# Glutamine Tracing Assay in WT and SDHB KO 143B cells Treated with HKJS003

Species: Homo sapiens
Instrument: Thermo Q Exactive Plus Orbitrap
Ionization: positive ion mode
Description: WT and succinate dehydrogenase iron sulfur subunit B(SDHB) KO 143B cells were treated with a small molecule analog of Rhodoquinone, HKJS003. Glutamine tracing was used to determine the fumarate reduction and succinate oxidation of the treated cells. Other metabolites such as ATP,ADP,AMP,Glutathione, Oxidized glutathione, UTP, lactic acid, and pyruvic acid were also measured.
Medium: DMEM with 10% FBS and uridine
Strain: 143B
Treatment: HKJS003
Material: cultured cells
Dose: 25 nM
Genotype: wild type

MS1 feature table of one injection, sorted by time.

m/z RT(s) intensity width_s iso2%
128.144 6 2.4e5 25 -
126.128 6 1.5e5 12 -
112.112 6 1.0e5 15 -
83.086 6 8.9e4 12 -
304.300 6 2.5e4 39 -
124.112 7 9.0e4 12 -
175.131 9 2.1e4 12 -
234.222 12 3.0e4 57 -
133.100 12 2.3e4 38 -
102.067 13 2.5e4 12 -
214.180 13 2.5e4 22 -
240.171 13 2.3e4 13 -
508.343 15 3.0e4 31 -
212.139 15 2.4e4 23 -
102.055 15 2.4e4 9 -
147.055 16 3.2e4 12 -
272.222 16 2.6e4 25 -
158.093 16 2.5e4 18 -
163.098 16 2.2e4 19 -
204.087 16 2.0e4 18 -
127.050 16 2.0e4 13 -
180.138 18 2.5e4 15 -
149.060 18 2.3e4 18 -
202.108 18 2.3e4 13 -
155.082 19 3.2e4 10 -
235.181 19 2.3e4 9 -
502.374 20 3.8e4 28 -
615.487 20 2.9e4 25 -
201.124 20 2.1e4 29 -
199.119 20 2.1e4 10 -
183.186 22 2.9e4 28 -
261.121 22 2.8e4 26 -
305.269 22 2.2e4 22 -
200.201 25 3.0e4 7 -
137.059 25 3.0e4 93 -
133.086 25 2.9e4 69 -
139.098 25 2.5e4 19 -
133.064 26 3.4e4 66 -
126.078 26 2.2e4 19 -
226.180 26 2.2e4 18 -
152.017 29 3.1e4 35 -
188.129 29 2.6e4 54 -
369.384 29 2.3e4 7 -
141.077 29 2.1e4 9 -
194.154 29 1.8e4 12 -
237.185 31 2.9e4 15 -
326.378 31 2.9e4 12 -
258.206 31 2.7e4 31 -
217.162 31 2.5e4 16 -
494.566 31 2.4e4 25 -
149.096 32 2.9e4 12 -
153.139 32 2.7e4 13 -
78.956 32 2.3e4 29 -
198.149 32 2.3e4 16 -
197.154 32 2.1e4 15 -
182.129 34 2.8e4 39 -
121.040 34 2.4e4 34 -
182.093 34 2.2e4 10 -
709.515 35 2.5e4 18 -
205.137 35 2.4e4 16 -
180.113 35 2.4e4 15 -
195.113 37 3.3e4 9 -
106.087 37 2.7e4 42 -
722.505 37 2.3e4 12 -
222.112 38 3.0e4 23 -
164.144 38 2.9e4 19 -
306.300 38 2.8e4 20 -
181.134 38 2.6e4 18 -
761.220 38 2.6e4 9 -
209.013 38 2.3e4 38 -
119.086 39 5.2e4 39 -
155.107 39 2.8e4 50 -
158.137 39 2.4e4 22 -
175.090 39 1.9e4 29 -
74.095 41 5.4e4 25 -
102.067 41 2.3e4 31 -
120.056 41 2.1e4 12 -
187.108 41 1.9e4 12 -
199.015 42 8.3e4 12 -
158.986 42 6.8e4 18 -
139.988 42 4.8e4 18 -
680.481 42 2.5e4 18 -
304.176 42 2.5e4 9 -
132.081 42 2.4e4 6 -
520.333 42 2.4e4 28 -
256.263 42 2.3e4 13 -
130.154 44 1.3e5 18 -
74.095 44 4.9e4 28 -
180.102 45 3.9e4 90 -
158.093 45 2.8e4 15 -
217.162 45 2.4e4 10 -
170.081 45 2.4e4 13 -
832.239 45 1.8e4 9 -
363.311 47 3.1e4 35 -
235.181 47 2.4e4 16 -
182.191 47 1.9e4 16 -
119.085 48 4.9e4 16 -
107.071 48 2.9e4 18 -
197.154 48 2.6e4 16 -
458.348 48 2.4e4 32 -
168.069 50 3.7e4 20 -
130.050 50 3.3e4 36 -
508.342 50 2.5e4 45 -
158.147 50 2.4e4 10 -
194.154 50 2.2e4 20 -
358.234 51 3.4e4 102 -
149.096 51 2.8e4 23 -
130.138 51 2.7e4 10 -
126.055 51 2.4e4 9 -
417.377 53 2.7e4 42 -
131.082 53 2.5e4 63 -
96.064 53 2.0e4 10 -
130.167 54 5.9e4 34 -
130.207 54 2.6e4 28 -
195.113 54 2.6e4 28 -
101.060 54 2.6e4 61 -
160.133 54 2.4e4 20 -
148.087 54 2.2e4 19 -
100.113 56 3.5e5 16 -
74.095 56 4.9e4 9 -
149.082 56 3.1e4 93 -
132.081 56 3.1e4 20 -
306.300 56 2.3e4 16 -
171.186 56 2.0e4 10 -
186.222 57 3.0e4 76 -
209.165 57 2.9e4 44 -
228.196 57 2.8e4 58 -
147.055 57 2.5e4 15 -
84.056 57 2.4e4 35 -
186.185 57 2.3e4 12 -
125.096 57 1.8e4 10 -
130.169 58 5.3e4 9 -
114.055 58 3.6e4 101 -
125.038 58 3.4e4 42 -
385.178 58 3.0e4 50 -
126.078 58 2.8e4 13 -
183.102 58 2.6e4 25 -
206.118 58 2.5e4 9 -
187.108 58 2.3e4 13 -
130.163 60 1.5e5 42 -
241.216 60 3.3e4 69 -
476.307 60 3.2e4 101 -
761.220 60 2.7e4 34 -
214.253 60 2.6e4 26 -
373.121 60 2.2e4 13 -
200.128 60 2.1e4 31 -
212.165 60 2.0e4 20 -
181.134 60 1.9e4 12 -
452.395 60 1.9e4 16 -
158.137 61 2.9e4 20 -
132.166 63 1.0e5 64 -
144.066 63 2.4e4 12 -
121.040 63 2.3e4 7 -
201.160 64 3.2e4 67 -
198.149 64 3.2e4 12 -
304.300 64 2.3e4 16 -
458.348 66 2.3e4 20 -
130.173 67 5.3e4 23 -
118.083 67 3.7e4 45 -
663.454 67 3.1e4 47 -
106.087 67 2.9e4 26 -
182.118 67 2.8e4 51 -
124.041 67 2.7e4 28 -
123.117 67 2.5e4 20 -
192.102 67 2.4e4 22 -
130.154 69 1.7e5 22 -
200.201 69 3.6e4 77 -
405.200 69 3.1e4 47 -
152.017 69 3.0e4 15 -
158.093 69 3.0e4 13 -
406.263 69 3.0e4 50 -
161.096 69 2.9e4 48 -
520.333 69 2.9e4 22 -
473.305 69 2.8e4 63 -
180.067 69 2.5e4 22 -
187.144 69 2.1e4 18 -
118.082 70 4.8e4 71 -
130.175 70 4.6e4 19 -
211.155 70 2.8e4 35 -
78.956 70 2.7e4 15 -
139.988 70 2.4e4 16 -
160.097 70 2.0e4 9 -
178.159 72 3.0e4 35 -
163.123 72 2.8e4 48 -
134.072 72 2.6e4 16 -
214.180 72 2.5e4 22 -
97.065 72 2.2e4 44 -
89.108 73 2.9e4 41 -
197.154 73 2.5e4 12 -
141.091 73 2.5e4 22 -
256.176 73 2.4e4 16 -
305.269 73 2.0e4 13 -
678.479 74 3.5e4 79 -
137.082 74 2.2e4 10 -
119.086 76 4.9e4 32 -
168.069 76 3.8e4 7 -
261.121 76 3.6e4 71 -
102.067 76 2.9e4 29 -
128.954 77 2.6e5 51 -
209.013 77 2.3e4 23 -
532.411 77 2.0e4 7 -
180.113 77 1.9e4 13 -
74.100 79 4.6e4 15 -
135.081 79 3.3e4 74 -
208.133 79 3.1e4 38 -
172.146 79 2.7e4 32 -
170.154 79 2.7e4 38 -
380.223 79 2.2e4 23 -
285.181 79 2.2e4 20 -
148.097 80 4.1e4 109 -
183.102 80 2.3e4 26 -
680.481 80 2.0e4 15 -
158.173 82 2.2e5 61 -
210.113 82 2.9e4 19 -
131.165 83 4.9e4 42 -
121.040 85 3.0e4 42 -
196.145 85 2.7e4 18 -
79.022 85 2.0e4 16 -
222.112 86 3.6e4 55 -
124.112 86 3.2e4 22 -
198.185 86 2.6e4 53 -
272.259 86 2.5e4 12 -
84.056 86 2.5e4 28 -
126.078 88 3.1e4 23 -
107.071 88 2.9e4 38 -
107.086 88 2.4e4 15 -
268.032 88 2.3e4 22 -
304.300 88 2.1e4 13 -
126.055 89 3.1e4 51 -
363.311 91 3.4e4 51 -
246.152 91 3.4e4 50 -
190.032 91 3.3e4 42 -
412.189 91 2.9e4 20 -
105.111 92 8.2e4 10 -
127.123 92 3.6e4 39 -
373.121 92 2.5e4 16 -
130.173 92 2.1e4 16 -
343.131 92 2.1e4 29 -
239.201 92 1.9e4 12 -
144.928 93 1.1e5 99 -
244.191 93 2.9e4 44 -
326.378 93 2.5e4 9 -
205.086 93 2.0e4 10 -
187.144 93 1.9e4 15 -
159.100 95 3.0e4 45 -
234.222 95 3.0e4 35 -
398.174 95 2.7e4 19 -
133.080 95 2.6e4 28 -
226.180 95 2.5e4 16 -
171.157 95 2.5e4 10 -
206.118 95 2.4e4 25 -
122.060 95 2.0e4 10 -
178.159 96 3.7e4 26 -
129.139 96 3.3e4 96 -
183.113 96 2.9e4 32 -
214.180 96 2.8e4 22 -
200.128 96 2.7e4 31 -
211.133 96 2.3e4 15 -
170.081 96 2.2e4 22 -
148.087 96 2.1e4 20 -
185.117 98 3.6e4 25 -
259.190 98 2.5e4 19 -
225.196 98 1.9e4 9 -
203.184 98 1.9e4 10 -
133.064 99 3.1e4 15 -
385.178 99 2.9e4 31 -
508.343 99 2.5e4 22 -
160.133 99 2.5e4 15 -
158.137 99 2.4e4 16 -
611.185 101 3.8e4 80 -
161.096 101 2.7e4 22 -
209.165 101 2.5e4 26 -
155.093 101 2.0e4 10 -
222.149 102 3.3e4 93 -
202.108 102 3.0e4 36 -
202.144 102 2.5e4 35 -
186.185 102 2.4e4 32 -
206.154 104 1.2e5 53 -
314.325 104 3.2e4 16 -
473.305 104 3.1e4 25 -
216.160 104 2.9e4 29 -
201.160 104 2.6e4 10 -
133.086 104 2.5e4 10 -
134.071 104 2.2e4 28 -
237.196 105 2.2e5 58 -
154.990 105 1.7e5 6 -
146.165 105 8.5e4 90 -
119.086 105 4.8e4 25 -
137.082 105 3.6e4 25 -
590.427 105 3.4e4 58 -
78.956 105 3.3e4 26 -
184.133 105 3.2e4 31 -
124.112 105 2.6e4 13 -
187.108 105 1.9e4 9 -
132.081 107 2.9e4 32 -
306.300 107 2.6e4 10 -
131.082 107 2.1e4 7 -
200.165 108 2.8e4 69 -
339.264 108 2.7e4 13 -
130.050 110 3.8e4 25 -
118.083 110 3.2e4 10 -
166.123 110 3.2e4 35 -
163.098 110 3.0e4 22 -
160.097 110 2.1e4 6 -
232.191 111 5.0e4 44 -
163.075 111 3.1e4 98 -
838.559 112 2.0e5 10 -
385.274 112 2.0e5 9 -
792.577 112 1.9e5 6 -
313.274 112 1.5e5 9 -
311.258 112 1.1e5 9 -
766.561 112 1.1e5 6 -
337.274 112 7.0e4 7 -
520.355 114 3.3e5 7 -
812.544 114 9.3e4 7 -
775.549 114 7.0e4 9 -
814.560 114 5.1e4 6 -
884.544 114 4.4e4 6 -
904.590 115 2.3e5 9 -
790.563 115 2.3e5 9 55
788.545 115 2.1e5 9 -
627.535 115 2.0e5 7 25
902.575 115 1.5e5 9 -
577.520 115 1.2e5 7 -
836.545 115 9.9e4 9 -
489.358 115 6.8e4 6 -
605.551 115 6.4e4 6 -
810.528 115 5.6e4 6 -
885.549 115 5.5e4 7 -
492.324 115 5.4e4 9 -
750.543 117 3.0e5 10 -
762.529 117 1.9e5 7 69
625.519 117 1.7e5 7 -
603.535 117 1.4e5 10 -
880.589 117 1.4e5 9 -
364.342 117 9.8e4 12 -
575.504 117 6.6e4 6 -
452.395 117 5.5e4 9 -
878.572 117 4.5e4 9 -
768.553 118 3.8e5 12 -
748.527 118 3.1e5 9 -
716.523 118 2.0e5 12 -
752.558 118 1.7e5 13 -
740.524 118 1.5e5 9 -
84.620 118 1.4e5 12 -
531.408 118 1.4e5 9 -
87.511 118 1.4e5 4 -
794.567 118 1.1e5 12 -
722.511 118 1.0e5 9 -
776.554 118 9.4e4 7 -
167.034 118 8.3e4 6 -
778.575 118 6.4e4 9 -
533.443 118 4.2e4 28 -
852.558 118 4.0e4 7 -
279.159 120 3.1e5 19 -
190.050 120 2.4e5 12 -
81.506 120 1.9e5 7 -
431.384 120 1.5e5 10 -
338.342 120 1.2e5 12 -
690.508 120 9.5e4 13 -
858.599 120 9.4e4 10 -
209.154 120 8.7e4 23 -
371.101 120 8.5e4 7 -
554.176 120 8.1e4 7 -
628.195 120 7.8e4 9 -
121.029 120 5.5e4 7 -
780.590 120 5.2e4 12 -
766.574 121 3.5e5 13 -
820.621 121 3.2e5 12 -
830.569 121 2.2e5 13 -
804.554 121 2.1e5 10 -
818.605 121 1.8e5 12 -
84.397 121 1.7e5 7 -
854.569 121 1.6e5 12 -
226.180 121 1.4e5 10 -
742.537 121 1.3e5 12 -
125.000 121 1.2e5 19 -
778.538 121 1.2e5 10 -
796.583 121 1.1e5 14 -
89.842 121 9.3e4 13 -
297.084 121 8.7e4 7 -
702.540 121 8.5e4 16 -
84.507 121 7.0e4 16 -
799.603 121 5.0e4 10 -
89.954 121 4.7e4 7 -
690.543 123 2.6e5 13 -
754.538 123 2.5e5 13 -
775.603 123 1.8e5 16 -
822.636 123 1.8e5 16 -
82.956 123 1.7e5 7 -
856.584 123 1.6e5 12 -
304.175 123 1.4e5 7 -
776.581 123 1.4e5 9 -
87.176 123 1.4e5 14 -
740.584 123 1.0e5 16 -
692.523 123 1.0e5 12 -
860.616 123 9.1e4 10 -
408.368 123 8.4e4 17 -
702.506 123 6.2e4 7 -
81.171 123 6.2e4 9 -
